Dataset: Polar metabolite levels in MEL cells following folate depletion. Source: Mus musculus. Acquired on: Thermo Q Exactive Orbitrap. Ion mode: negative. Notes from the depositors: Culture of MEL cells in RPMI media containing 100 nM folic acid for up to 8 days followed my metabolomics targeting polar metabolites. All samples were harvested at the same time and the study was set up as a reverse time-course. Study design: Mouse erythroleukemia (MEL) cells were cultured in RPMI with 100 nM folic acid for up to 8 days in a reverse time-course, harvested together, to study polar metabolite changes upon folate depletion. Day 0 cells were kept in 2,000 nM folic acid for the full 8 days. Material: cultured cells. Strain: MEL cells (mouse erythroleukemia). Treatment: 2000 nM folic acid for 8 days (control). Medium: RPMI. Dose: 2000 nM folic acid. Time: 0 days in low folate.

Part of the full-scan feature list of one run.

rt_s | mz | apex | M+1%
497 | 213.187 | 3.0e4 | -
497 | 221.082 | 2.9e4 | -
499 | 218.031 | 3.8e5 | -
499 | 90.972 | 3.8e5 | -
499 | 144.976 | 2.6e5 | -
499 | 304.116 | 2.5e5 | 12
499 | 143.035 | 1.4e5 | -
499 | 286.105 | 1.3e5 | -
499 | 145.051 | 1.1e5 | -
499 | 188.546 | 1.0e5 | -
499 | 212.018 | 9.5e4 | -
499 | 156.944 | 9.4e4 | -
499 | 337.042 | 8.5e4 | -
499 | 380.049 | 8.3e4 | -
499 | 398.059 | 7.5e4 | -
499 | 231.088 | 6.0e4 | -
499 | 94.978 | 5.2e4 | -
499 | 72.970 | 5.1e4 | -
499 | 170.053 | 4.8e4 | -
499 | 457.176 | 3.3e4 | -
499 | 353.037 | 3.1e4 | -
499 | 129.059 | 2.8e4 | -
499 | 197.959 | 2.8e4 | -
499 | 168.955 | 2.7e4 | -
502 | 133.015 | 2.7e5 | -
502 | 172.002 | 1.5e5 | -
502 | 378.099 | 1.4e5 | -
502 | 325.043 | 9.2e4 | -
502 | 122.025 | 6.0e4 | -
502 | 179.057 | 4.3e4 | -
502 | 363.022 | 3.4e4 | -
502 | 201.052 | 2.8e4 | -
504 | 95.980 | 4.0e5 | -
504 | 342.078 | 1.4e5 | -
504 | 187.062 | 9.0e4 | -
504 | 172.971 | 8.5e4 | -
504 | 245.115 | 7.7e4 | -
504 | 406.045 | 7.6e4 | -
504 | 212.989 | 4.3e4 | -
504 | 284.268 | 3.9e4 | -
506 | 267.026 | 3.7e5 | -
506 | 285.537 | 2.2e5 | -
506 | 181.072 | 1.3e5 | -
506 | 257.042 | 1.2e5 | -
506 | 403.030 | 1.1e5 | -
506 | 573.086 | 1.1e5 | -
506 | 202.073 | 1.1e5 | -
506 | 379.017 | 9.9e4 | -
506 | 128.983 | 7.3e4 | -
506 | 78.959 | 6.9e4 | -
506 | 370.091 | 6.3e4 | -
506 | 112.936 | 4.5e4 | -
506 | 211.098 | 3.4e4 | -
506 | 147.067 | 3.0e4 | -
507 | 513.077 | 5.2e4 | -
508 | 305.046 | 2.4e5 | -
508 | 409.045 | 2.3e5 | -
508 | 437.072 | 2.1e5 | -
508 | 435.056 | 1.7e5 | -
508 | 349.018 | 1.3e5 | -
508 | 195.052 | 1.2e5 | -
508 | 491.096 | 1.1e5 | -
508 | 125.900 | 7.9e4 | -
508 | 205.000 | 7.3e4 | -
508 | 167.058 | 6.0e4 | -
508 | 205.072 | 5.6e4 | -
508 | 271.040 | 5.4e4 | -
508 | 113.992 | 4.2e4 | -
508 | 664.121 | 4.2e4 | -
508 | 517.012 | 2.2e4 | -
511 | 572.083 | 4.8e5 | -
511 | 303.003 | 2.9e5 | -
511 | 224.982 | 1.1e5 | -
511 | 190.008 | 8.9e4 | -
511 | 252.936 | 5.0e4 | -
513 | 334.048 | 5.1e5 | -
513 | 355.053 | 4.7e5 | -
513 | 195.811 | 4.4e5 | -
513 | 307.049 | 4.0e5 | -
513 | 353.054 | 3.6e5 | -
513 | 365.055 | 3.5e5 | -
513 | 200.021 | 3.3e5 | -
513 | 166.976 | 3.3e5 | -
513 | 309.047 | 3.2e5 | -
513 | 199.806 | 2.8e5 | -
513 | 334.060 | 2.3e5 | -
513 | 352.070 | 1.7e5 | -
513 | 252.055 | 1.5e5 | -
513 | 169.835 | 1.4e5 | -
513 | 136.892 | 1.4e5 | -
513 | 350.055 | 1.4e5 | -
513 | 74.962 | 1.4e5 | -
513 | 363.039 | 1.3e5 | -
513 | 80.917 | 1.1e5 | -
513 | 118.952 | 9.2e4 | -
513 | 76.959 | 7.1e4 | -
515 | 168.837 | 3.7e5 | -
515 | 172.831 | 3.0e5 | -
515 | 160.842 | 2.2e5 | -
515 | 226.905 | 2.1e5 | -
